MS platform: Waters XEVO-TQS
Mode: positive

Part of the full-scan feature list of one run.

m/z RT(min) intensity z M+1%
583.995 5.29 7.0e6 - -
181.211 5.40 1.3e7 - -
758.729 5.40 9.8e6 - -
797.708 5.40 8.0e6 - -
578.682 5.50 6.9e6 - -
750.792 5.56 7.9e6 - -
798.732 5.56 7.7e6 - -
139.863 5.61 4.1e7 - -
140.055 5.61 3.8e7 - -
139.671 5.61 3.2e7 - -
140.183 5.61 3.1e7 - -
139.543 5.61 2.5e7 - -
180.570 5.61 1.5e7 - -
139.415 5.61 1.1e7 - -
140.311 5.61 1.0e7 - -
584.187 5.61 8.3e6 - -
750.664 5.61 7.3e6 - -
139.991 5.66 4.0e7 - -
139.927 5.66 3.8e7 - -
140.119 5.66 3.6e7 - -
139.735 5.66 3.5e7 - -
180.634 5.66 1.6e7 - -
139.479 5.71 2.1e7 - -
180.506 5.71 1.4e7 - -
757.385 5.71 8.9e6 - -
540.279 5.71 8.8e6 - -
181.275 5.71 8.8e6 - -
759.305 5.71 8.7e6 - -
139.607 5.77 3.1e7 - -
140.247 5.77 1.9e7 - -
181.018 5.77 1.9e7 - -
684.867 5.77 8.2e6 - -
569.914 5.77 6.9e6 - -
118.357 5.82 8.3e6 - -
139.799 5.87 3.6e7 - -
798.476 5.87 1.0e7 - -
759.177 5.87 9.2e6 - -
759.241 5.87 7.8e6 - -
759.369 5.93 9.1e6 - -
798.668 5.93 8.5e6 - -
606.204 5.93 8.5e6 - -
759.433 5.93 8.3e6 - -
533.495 5.93 7.3e6 - -
759.561 5.98 1.0e7 - -
239.647 5.98 9.3e6 - -
759.497 5.98 8.9e6 - -
570.490 6.03 7.7e6 - -
622.654 6.03 7.2e6 - -
684.547 6.08 9.2e6 - -
267.809 6.08 7.9e6 - -
446.384 6.08 7.6e6 - -
490.483 6.08 7.5e6 - -
758.345 6.14 9.5e6 - -
758.985 6.14 8.9e6 - -
584.379 6.14 7.8e6 - -
759.113 6.19 1.0e7 - -
684.419 6.19 8.2e6 - -
685.379 6.19 8.0e6 - -
562.169 6.19 7.2e6 - -
562.233 6.24 8.5e6 - -
684.739 6.24 8.4e6 - -
759.689 6.29 8.9e6 - -
760.073 6.29 8.7e6 - -
683.331 6.29 7.9e6 - -
759.945 6.35 8.9e6 - -
750.984 6.35 8.7e6 - -
759.881 6.35 8.5e6 - -
759.817 6.40 8.5e6 - -
760.137 6.40 7.8e6 - -
487.859 6.40 7.3e6 - -
750.472 6.40 7.1e6 - -
758.665 6.45 1.3e7 - -
758.409 6.45 1.0e7 - -
758.281 6.45 9.7e6 - -
798.604 6.45 9.2e6 - -
684.803 6.45 9.2e6 - -
759.305 6.45 8.8e6 - -
760.009 6.45 8.2e6 - -
750.600 6.45 7.6e6 - -
684.483 6.51 8.4e6 - -
578.682 6.51 7.5e6 - -
584.059 6.51 7.3e6 - -
685.827 6.56 7.8e6 - -
268.385 6.56 7.6e6 - -
757.513 6.61 1.1e7 - -
446.384 6.61 8.0e6 - -
759.753 6.66 9.3e6 - -
240.479 6.66 7.1e6 - -
459.953 6.72 8.6e6 - -
584.187 6.72 8.0e6 - -
540.151 6.72 7.3e6 - -
684.291 6.77 9.8e6 - -
750.728 6.77 8.7e6 - -
758.857 6.82 9.2e6 - -
684.675 6.82 8.9e6 - -
759.625 6.82 8.8e6 - -
562.361 6.87 8.6e6 - -
759.433 6.93 8.7e6 - -
750.600 6.93 8.0e6 - -
684.931 6.93 7.7e6 - -
757.257 6.93 7.1e6 - -
684.355 6.98 9.0e6 - -
759.049 6.98 8.7e6 - -
757.321 6.98 8.5e6 - -
584.379 6.98 7.3e6 - -
753.608 7.03 1.2e7 - -
751.048 7.09 8.0e6 - -
606.204 7.09 7.9e6 - -
562.297 7.19 9.0e6 - -
754.632 7.19 7.2e6 - -
267.873 7.19 7.0e6 - -
584.315 7.24 1.0e7 - -
534.455 7.30 1.3e7 - -
607.933 7.30 7.3e6 - -
490.419 7.35 1.2e7 - -
117.973 7.40 2.7e7 - -
117.781 7.40 2.2e7 - -
118.229 7.45 2.6e7 - -
665.665 7.45 1.7e7 - -
710.149 7.45 1.6e7 - -
622.846 7.45 8.0e6 - -
750.472 7.45 7.9e6 - -
118.037 7.51 2.7e7 - -
118.165 7.51 2.5e7 - -
709.701 7.51 1.5e7 - -
710.533 7.51 9.9e6 - -
496.116 7.51 8.8e6 - -
606.396 7.51 8.5e6 - -
666.881 7.51 8.0e6 - -
667.009 7.51 7.3e6 - -
534.391 7.56 1.6e7 - -
710.405 7.56 1.3e7 - -
750.664 7.56 9.2e6 - -
358.185 7.56 7.2e6 - -
666.817 7.56 7.1e6 - -
533.815 7.61 2.1e7 - -
666.113 7.61 1.9e7 - -
533.623 7.61 1.7e7 - -
518.133 7.61 8.3e6 - -
534.647 7.61 8.1e6 - -
666.945 7.61 7.9e6 - -
579.130 7.61 7.2e6 - -
577.914 7.66 2.3e7 - -
577.850 7.66 2.1e7 - -
445.936 7.66 1.5e7 - -
577.530 7.66 1.4e7 - -
666.433 7.66 1.3e7 - -
303.524 7.66 1.1e7 - -
118.357 7.66 1.1e7 - -
584.123 7.66 9.5e6 - -
798.604 7.66 7.9e6 - -
402.476 7.66 7.5e6 - -
622.910 7.66 7.4e6 - -
358.057 7.66 7.0e6 - -
651.840 7.66 7.0e6 - -
489.843 7.72 1.8e7 - -
446.128 7.72 1.5e7 - -
490.355 7.72 1.5e7 - -
489.587 7.72 1.4e7 - -
753.544 7.72 9.9e6 - -
628.286 7.72 8.5e6 - -
750.984 7.72 8.2e6 - -
518.069 7.72 7.5e6 - -
621.822 7.77 2.0e7 - -
490.291 7.77 1.6e7 - -
750.792 7.77 9.2e6 - -
489.459 7.77 9.2e6 - -
606.269 7.77 8.6e6 - -
607.805 7.77 7.9e6 - -
540.471 7.77 7.8e6 - -
577.786 7.82 2.1e7 - -
489.715 7.82 1.8e7 - -
666.177 7.82 1.7e7 - -
709.765 7.82 1.5e7 - -
577.466 7.82 1.1e7 - -
578.810 7.82 8.7e6 - -
622.782 7.82 8.1e6 - -
563.897 7.82 7.5e6 - -
490.163 7.88 1.9e7 - -
577.658 7.88 1.9e7 - -
445.872 7.88 1.7e7 - -
446.000 7.88 1.5e7 - -
665.537 7.88 1.2e7 - -
798.220 7.88 1.2e7 - -
797.836 7.88 1.1e7 - -
606.461 7.88 8.5e6 - -
666.753 7.88 8.4e6 - -
563.769 7.88 7.1e6 - -
118.101 7.93 2.9e7 - -
117.845 7.93 2.7e7 - -
534.007 7.93 2.1e7 - -
666.049 7.93 1.8e7 - -
754.248 7.93 1.3e7 - -
665.473 7.93 9.8e6 - -
750.920 7.93 8.1e6 - -
121.110 7.93 7.3e6 - -
121.046 7.93 7.0e6 - -
117.909 7.98 2.4e7 - -
534.071 7.98 2.3e7 - -
149.656 7.98 2.2e7 - -
